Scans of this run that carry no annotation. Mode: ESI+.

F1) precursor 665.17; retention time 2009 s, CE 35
271.04 100
272.05 20
416.92 54
417.90 16
488.09 3
519.00 11
519.91 4
618.77 5
619.13 3
646.19 3
646.84 5
647.18 4

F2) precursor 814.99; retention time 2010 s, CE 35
242.02 12
343.86 18
345.94 20
437.91 90
438.86 12
439.86 100
440.68 5
440.91 10
441.87 23
455.21 6
455.45 6
455.62 5
457.26 6
457.72 10
531.92 13
533.73 12
533.95 16
619.04 10
768.99 5
796.96 5
798.32 7
804.26 6

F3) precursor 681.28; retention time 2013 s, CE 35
259.01 12
301.05 34
319.05 53
320.01 10
337.02 57
337.90 8
410.94 7
428.90 6
499.87 5
500.09 6
630.96 27
631.82 7
634.83 5
645.09 100
646.06 27
649.02 8
661.53 6
662.03 20
662.37 10
663.04 66
664.00 21
664.35 11

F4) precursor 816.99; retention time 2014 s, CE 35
242.05 4
343.91 8
345.94 18
347.91 8
437.92 39
438.78 4
439.01 4
439.90 100
440.91 17
441.83 42
443.92 5
457.53 4
457.81 5
531.76 6
532.00 5
533.87 11
534.88 3
535.93 5
616.98 3
618.92 6
797.21 3

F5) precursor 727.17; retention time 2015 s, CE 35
287.02 6
318.04 5
332.98 100
334.01 15
375.04 4
432.91 8
478.88 95
479.86 15
563.10 4
564.88 6
580.77 17
581.00 15
582.10 3
707.37 4
707.96 4

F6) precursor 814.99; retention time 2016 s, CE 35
241.96 15
244.06 8
343.65 11
343.90 15
345.91 14
347.80 6
437.82 100
438.91 16
439.86 87
440.91 12
441.79 22
441.99 22
455.55 7
457.68 7
531.71 7
531.95 9
533.81 17
618.95 8
738.73 5
795.34 6
796.28 5
804.24 9

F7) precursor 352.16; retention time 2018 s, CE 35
104.87 12
110.99 7
152.94 29
176.99 31
188.94 12
195.04 100
196.07 13
212.92 7
230.89 14
248.05 9
248.88 93
255.03 8
265.87 9
281.00 41
298.96 77
300.03 8
309.78 12
310.74 9
311.04 12
311.70 7
316.82 38
334.77 7

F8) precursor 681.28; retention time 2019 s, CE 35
258.99 16
301.04 49
319.03 52
320.04 7
323.10 7
337.07 67
338.02 17
473.98 7
630.56 7
630.93 30
632.07 9
635.70 13
635.97 14
645.09 100
645.74 18
646.13 24
649.12 19
661.79 8
661.99 8
663.00 79
663.85 23
664.26 17

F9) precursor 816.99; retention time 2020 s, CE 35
242.01 8
243.91 5
343.90 11
345.86 14
347.86 7
437.87 46
438.85 12
439.82 100
440.87 14
441.87 44
442.95 6
443.96 8
457.40 6
457.67 4
531.65 6
531.82 7
533.87 14
535.71 4
535.96 6
617.06 4
619.13 7
799.13 5

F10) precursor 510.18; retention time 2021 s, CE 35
176.73 3
177.03 9
179.02 8
180.96 10
192.91 15
209.01 100
210.03 9
246.74 3
246.96 6
282.03 7
299.96 11
339.03 4
340.97 3
353.13 7
356.99 60
358.03 8
371.06 24
372.09 3
388.91 43
389.96 4
441.93 3
492.09 4

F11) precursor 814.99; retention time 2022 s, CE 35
241.91 9
341.88 10
343.88 16
345.87 17
347.74 8
437.82 87
438.91 18
439.86 100
440.79 10
441.91 24
454.96 5
455.30 7
457.53 12
531.87 20
533.92 17
534.87 4
535.88 8
617.04 6
618.89 7
619.26 5
768.10 4
797.17 4

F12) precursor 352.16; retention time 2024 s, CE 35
104.87 8
126.89 7
152.98 27
176.99 19
188.95 12
195.04 93
196.00 14
212.95 8
230.89 12
248.10 7
248.91 100
249.86 7
265.97 9
281.00 33
298.95 57
309.74 12
311.03 15
316.79 36
329.04 8
331.00 7
333.05 6
334.87 6

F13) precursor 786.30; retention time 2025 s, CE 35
310.91 9
323.05 8
340.67 6
399.05 13
482.97 7
483.22 7
557.04 11
574.98 51
592.82 16
604.00 6
688.22 6
732.71 7
733.05 22
738.75 6
744.31 6
750.73 52
751.05 100
752.05 10
754.10 9
767.12 6
768.71 7
768.98 8

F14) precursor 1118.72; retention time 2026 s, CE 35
737.24 24
792.22 23
841.27 26
854.18 23
888.49 25
949.90 32
957.91 27
966.40 27
978.14 25
1044.15 28
1051.86 31
1068.89 22
1069.70 30
1070.92 29
1080.67 34
1082.63 23
1094.30 30
1098.73 23
1099.59 21
1100.10 20
1101.12 34
1101.50 100

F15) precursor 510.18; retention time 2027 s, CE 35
176.91 8
178.95 7
181.00 9
193.01 18
208.93 100
209.95 5
246.95 5
281.92 5
299.88 12
339.10 4
341.14 3
353.05 4
357.06 49
358.01 4
371.00 23
388.93 31
389.79 3
389.99 4
441.87 6
492.63 3

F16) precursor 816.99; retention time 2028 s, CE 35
242.00 7
243.97 6
341.00 6
343.96 10
345.82 19
437.88 37
438.86 14
439.85 100
440.45 5
440.90 17
441.91 45
443.82 8
443.99 6
457.16 8
457.53 7
459.42 7
531.82 5
533.87 12
535.90 5
618.90 6
679.73 5
786.38 6

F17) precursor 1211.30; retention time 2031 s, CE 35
471.04 19
472.05 3
617.06 100
618.06 17

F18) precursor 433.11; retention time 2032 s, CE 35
287.01 100
288.00 16

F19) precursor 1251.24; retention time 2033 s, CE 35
657.00 8
780.85 10
818.71 4
818.95 5
925.87 5
926.86 100
927.82 27
1088.72 39
1089.68 11

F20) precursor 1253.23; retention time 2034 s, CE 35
657.05 7
658.82 4
658.99 3
780.88 8
782.00 4
782.87 8
818.92 6
820.90 3
926.87 100
927.83 50
928.87 65
929.83 21
1088.69 32
1089.69 20
1090.69 25
1091.68 8

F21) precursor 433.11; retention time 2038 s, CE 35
286.92 100
287.99 13

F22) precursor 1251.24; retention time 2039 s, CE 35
656.95 8
780.85 11
818.78 5
819.03 5
925.82 4
926.83 100
927.79 27
1088.72 37
1089.64 13

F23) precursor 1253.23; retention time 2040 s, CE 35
656.98 7
658.87 4
659.09 5
780.80 8
781.85 5
782.77 7
818.80 6
819.03 6
926.87 100
927.87 51
928.82 73
929.82 22
1088.69 41
1089.75 27
1090.69 25
1091.73 7

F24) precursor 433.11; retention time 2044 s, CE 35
286.98 100
288.01 14

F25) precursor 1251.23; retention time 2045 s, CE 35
657.01 9
780.87 9
818.87 6
925.74 4
925.91 4
926.82 100
927.87 31
1088.61 37
1089.65 14

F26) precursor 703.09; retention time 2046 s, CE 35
437.03 5
510.00 19
510.47 8
510.97 4
657.00 100
657.96 24

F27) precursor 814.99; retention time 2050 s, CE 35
241.95 17
244.01 6
341.92 6
343.79 26
345.79 12
347.89 6
437.86 79
438.89 12
439.87 100
440.88 11
441.93 21
455.38 10
455.67 6
457.50 7
531.62 10
531.88 10
533.92 24
616.73 7
618.90 7
621.23 6
768.70 6
804.26 6

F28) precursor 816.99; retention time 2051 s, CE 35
242.00 9
243.89 5
343.87 9
345.88 24
347.87 8
437.88 41
438.65 6
438.90 10
439.87 100
440.91 13
441.90 37
443.82 5
444.02 4
457.34 5
457.62 6
459.31 5
531.82 6
533.86 19
535.85 6
618.93 6
620.97 4
657.95 4

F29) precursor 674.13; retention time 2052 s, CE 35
233.01 68
234.10 11
295.02 10
296.95 100
297.94 22
299.05 54
300.00 6
437.90 16
439.84 28
441.76 9
442.00 9
529.03 7
543.13 6
561.66 8
626.05 6
628.92 9
631.17 8
643.96 6
645.12 6
654.90 11
657.05 9
657.26 8

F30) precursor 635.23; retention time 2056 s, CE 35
198.98 3
216.93 4
246.97 3
251.03 5
279.07 12
291.06 17
311.04 57
311.88 4
312.13 4
323.08 100
324.09 8
324.88 3
325.21 7
340.92 40
472.71 4
472.94 4
502.95 4
601.06 3
614.90 3
615.97 7
616.89 11

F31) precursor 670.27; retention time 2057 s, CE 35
233.11 6
251.01 6
279.04 10
291.02 7
297.04 22
311.04 43
312.04 10
323.04 46
325.03 11
340.92 83
358.86 14
437.88 5
443.07 4
472.75 5
472.98 5
502.55 6
502.92 15
522.88 5
634.86 100
635.85 4
650.94 5
652.87 4

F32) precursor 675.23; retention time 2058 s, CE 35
233.05 23
295.05 7
296.99 50
297.93 7
299.00 36
317.01 100
317.83 10
318.00 10
381.03 13
439.83 22
440.77 7
441.04 10
441.90 6
530.92 10
531.11 9
543.10 14
544.04 6
585.09 7
645.09 23
656.68 8
657.03 15
658.06 9

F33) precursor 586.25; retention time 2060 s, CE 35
178.97 5
257.08 4
271.09 28
272.07 6
303.02 5
329.04 4
357.00 8
357.17 8
375.04 15
392.11 24
393.08 13
410.13 100
411.11 16
543.99 18
550.12 5
550.66 7
551.06 9
555.17 4
555.65 8
568.10 50
568.97 12
569.19 16

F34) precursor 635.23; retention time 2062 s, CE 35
198.97 3
216.91 3
230.98 3
251.05 5
279.00 9
291.03 15
311.04 55
312.04 6
323.01 100
324.00 10
325.10 8
335.10 4
340.83 39
341.89 3
443.09 6
503.09 3

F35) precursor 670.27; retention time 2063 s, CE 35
251.00 7
279.11 7
291.14 4
297.04 5
311.08 48
312.01 9
323.01 57
325.01 13
340.95 85
341.87 3
358.78 16
425.05 3
472.86 7
502.34 4
502.89 15
634.85 100
635.80 6
651.18 3

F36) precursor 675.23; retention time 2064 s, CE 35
233.08 12
297.00 21
297.95 5
298.14 5
298.74 6
299.04 12
316.95 100
318.01 13
381.05 9
439.81 8
439.98 6
440.91 6
441.13 6
525.09 6
543.14 15
544.12 5
585.18 4
645.15 23
646.11 9
657.19 16
658.02 4
658.30 4

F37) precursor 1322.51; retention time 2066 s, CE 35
502.54 6
502.96 6
527.19 5
634.79 45
638.99 11
645.08 6
650.63 9
651.11 24
663.00 12
665.14 8
668.54 12
668.91 20
669.65 100
669.94 89
680.66 7
680.87 9
681.08 9
698.82 6
699.34 7
984.24 5
993.83 5
1174.45 6

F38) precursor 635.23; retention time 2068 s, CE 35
187.03 3
216.98 4
251.01 5
258.98 4
263.01 3
279.00 13
291.05 15
310.99 61
312.05 4
323.01 100
324.04 7
325.08 6
340.87 37
341.92 3
472.95 4

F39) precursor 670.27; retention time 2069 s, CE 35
250.96 6
278.85 7
279.11 6
291.13 5
296.83 4
297.03 4
311.04 48
311.97 7
323.02 48
325.03 10
340.92 71
341.88 4
358.87 17
442.98 3
455.07 3
472.93 4
502.64 12
502.94 15
634.86 100
635.76 9
651.10 3

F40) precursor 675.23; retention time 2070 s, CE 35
233.09 9
297.04 16
297.99 4
299.02 17
317.03 100
318.03 9
380.99 10
439.87 10
441.08 7
441.90 5
525.13 7
543.13 16
544.12 7
545.26 3
645.17 26
646.00 6
646.25 4
654.00 3
657.07 17
657.90 4
658.10 4
658.30 6

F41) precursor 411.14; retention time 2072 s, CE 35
349.05 7
375.08 4
393.05 100
394.09 7

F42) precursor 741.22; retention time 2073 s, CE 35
287.05 100
329.04 7
397.10 4
415.12 4
432.94 94
434.18 3
449.11 3
543.01 3
558.91 3
578.96 24
594.90 61
595.84 4
596.09 5
694.93 5
699.86 3
721.09 3
723.04 6

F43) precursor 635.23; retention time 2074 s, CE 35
187.03 4
199.03 4
216.87 4
251.07 6
279.05 10
279.27 7
291.06 24
311.10 63
312.09 3
323.03 100
323.93 8
324.11 9
325.09 6
340.92 38
362.87 4
363.13 5
443.05 6
454.90 4
459.04 4
472.96 5
503.09 4
616.06 5

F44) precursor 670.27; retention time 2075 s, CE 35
233.07 12
251.09 5
279.13 9
297.00 31
311.01 35
311.88 5
312.09 6
323.09 39
325.03 10
340.78 47
341.06 49
358.91 10
362.97 10
437.83 10
472.91 6
502.62 8
502.94 12
539.01 6
634.20 19
634.87 100
635.70 12
636.05 7

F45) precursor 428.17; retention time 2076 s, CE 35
386.97 5
411.01 100

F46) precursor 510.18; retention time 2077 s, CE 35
148.91 4
176.93 8
178.95 5
180.92 7
193.01 15
208.96 100
210.05 7
247.00 5
281.94 7
300.03 14
339.01 4
353.04 5
357.06 40
358.07 6
370.95 20
388.97 31
463.70 5
463.90 6
469.04 3
472.92 16
474.85 9
492.75 8

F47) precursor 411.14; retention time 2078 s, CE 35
349.07 7
393.00 100
394.04 6

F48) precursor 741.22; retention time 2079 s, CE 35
287.00 100
329.04 4
396.98 4
397.17 4
415.00 6
432.94 83
433.93 4
449.03 3
561.06 3
578.71 13
578.99 16
594.87 61
595.95 3

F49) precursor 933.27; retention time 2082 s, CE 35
286.98 95
432.91 100
594.73 6
595.01 5
787.13 3
913.96 7
914.85 5
915.09 3
916.11 3

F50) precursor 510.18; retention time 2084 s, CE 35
176.94 10
179.00 8
180.92 11
193.05 12
208.97 100
209.98 4
247.00 5
281.95 10
299.98 16
339.09 7
340.99 4
348.07 4
353.04 5
357.08 57
371.01 27
389.04 37
441.90 7
472.86 10
491.11 5
492.18 4
492.76 3
499.45 3

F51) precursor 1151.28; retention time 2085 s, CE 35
441.02 13
587.08 100
588.03 16

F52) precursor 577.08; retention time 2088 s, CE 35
262.92 20
318.88 19
319.09 22
376.83 100
378.59 14
394.78 44
432.99 17
475.04 19
503.08 18
503.35 13
520.60 25
534.49 16
534.81 20
535.09 16
535.92 76
540.83 26
547.15 13
549.17 39
557.98 17
558.45 25
558.81 15
569.18 29

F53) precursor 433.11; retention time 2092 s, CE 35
287.02 100
287.97 14

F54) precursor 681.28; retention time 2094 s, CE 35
259.10 5
286.98 7
301.09 11
319.05 18
337.00 23
433.01 5
630.95 6
645.05 27
646.10 6
649.07 3
663.10 100
664.04 13

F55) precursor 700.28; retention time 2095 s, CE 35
199.11 4
281.01 4
281.17 4
309.01 9
312.04 15
321.08 6
321.35 3
326.08 5
341.06 39
353.14 41
355.04 4
358.90 6
370.84 100
388.85 70
658.80 7
658.99 7
664.07 5
664.74 20
680.94 9
681.21 10
681.97 5
682.22 5

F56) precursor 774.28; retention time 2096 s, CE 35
234.96 16
247.05 6
264.88 100
315.01 6
330.09 13
351.04 8
356.08 22
369.06 9
383.05 18
400.95 80
417.73 7
418.68 62
610.91 7
611.37 5
612.16 5
705.12 5
720.08 5
726.77 5
727.02 7
754.31 6
754.95 7
755.26 5

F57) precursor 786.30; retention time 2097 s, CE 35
242.88 6
260.97 4
278.91 4
398.93 4
440.31 6
440.80 8
441.32 4
482.92 5
483.12 5
500.86 4
557.05 12
575.01 41
592.57 6
592.90 7
732.96 13
742.82 4
743.91 14
744.94 19
751.01 100
752.02 5
768.14 4
768.99 6

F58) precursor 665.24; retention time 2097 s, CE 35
208.97 6
280.96 8
309.03 9
321.09 15
341.00 67
353.05 95
355.11 8
370.82 100
489.23 11
503.01 8
510.05 8
523.05 5
532.78 7
618.93 13
621.00 6
627.91 6
628.77 6
632.99 8
646.14 18
646.44 12
647.00 18
648.39 6

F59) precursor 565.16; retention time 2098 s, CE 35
287.05 12
418.97 7
432.94 100
433.90 17

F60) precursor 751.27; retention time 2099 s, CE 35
288.98 8
293.00 49
307.08 23
325.15 8
381.11 15
399.14 9
423.08 10
446.95 8
447.23 8
464.87 24
483.00 23
521.27 9
539.07 24
539.40 15
540.04 9
556.92 33
557.21 34
575.05 23
714.98 6
733.06 100
734.01 9
734.25 11

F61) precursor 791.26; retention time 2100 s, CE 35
439.13 15
481.17 5
523.07 6
597.16 5
615.19 100
616.13 25
617.18 4
657.20 7
658.09 4
755.18 4
773.14 12
774.13 3

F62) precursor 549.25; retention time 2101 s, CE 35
175.04 8
192.99 5
211.01 41
300.91 3
327.91 3
328.28 4
370.96 4
372.12 5
372.81 18
383.10 4
401.08 100
402.09 20
403.00 6
403.17 6
404.85 3
503.06 4
503.91 10
504.13 10
505.04 4
530.04 11
531.09 8
532.18 4

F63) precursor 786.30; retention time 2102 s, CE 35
307.12 4
399.09 6
483.05 5
500.94 6
557.04 9
575.02 37
592.86 8
732.97 15
733.21 14
751.02 100
752.00 4

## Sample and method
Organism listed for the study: Lotus japonicus
Instrument: LTQ-FT (Thermo Fisher Scientific)
This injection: ecotype: MG-20; organism: Lotus japonicus; tissue: stem
Dataset: Metabolic profiling of flavonoids in Lotus japonicus
Accession: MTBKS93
